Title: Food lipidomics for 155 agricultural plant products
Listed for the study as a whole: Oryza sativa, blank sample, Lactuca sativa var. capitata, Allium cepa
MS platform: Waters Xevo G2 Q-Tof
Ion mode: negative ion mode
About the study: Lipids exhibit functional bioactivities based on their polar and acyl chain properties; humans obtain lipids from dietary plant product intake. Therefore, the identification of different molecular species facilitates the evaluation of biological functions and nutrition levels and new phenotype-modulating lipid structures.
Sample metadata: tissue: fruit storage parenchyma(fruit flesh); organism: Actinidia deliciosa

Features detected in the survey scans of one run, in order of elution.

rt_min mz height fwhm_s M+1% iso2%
0.75 1001.763 1.3e2 7 - -
0.76 488.869 5.0e2 9 - -
0.76 390.951 2.9e2 5 - -
0.76 460.929 1.5e2 6 - -
0.78 406.996 4.3e2 8 - -
0.78 275.030 1.0e2 6 - -
0.81 144.885 2.1e2 5 - -
0.82 436.966 4.4e2 8 39 -
0.82 100.934 3.3e2 3 - -
0.82 332.963 1.8e2 6 - -
0.82 147.941 1.1e2 4 - -
0.83 925.828 4.6e2 5 - -
0.84 405.035 2.9e2 5 - -
0.85 121.042 2.8e2 3 - -
0.85 217.013 1.4e2 4 - -
0.85 239.974 1.3e2 5 - -
0.85 651.945 1.1e2 4 - -
0.87 407.012 2.4e2 4 - -
0.87 324.714 1.8e2 2 - -
0.88 191.053 2.5e2 2 - -
0.89 301.972 2.8e2 3 - -
0.89 142.884 1.6e2 4 - -
0.89 405.028 1.5e2 3 - -
0.90 926.846 2.9e2 6 - -
0.90 257.983 2.3e2 5 - -
0.90 458.949 1.4e2 5 - -
0.90 297.972 2.1e2 3 - -
0.90 546.930 1.4e2 5 - -
0.91 155.955 3.8e2 5 - -
0.91 390.955 3.6e2 3 - -
0.91 322.715 3.1e2 3 - -
0.91 184.949 1.1e2 3 - -
0.92 193.028 3.5e2 6 - -
0.93 332.960 3.3e2 3 - -
0.93 320.716 3.0e2 20 - -
0.93 589.851 2.1e2 3 - -
0.93 391.958 1.9e2 6 - -
0.93 682.916 1.5e2 4 - -
0.94 680.898 4.0e2 2 - -
0.94 187.944 1.3e2 4 - -
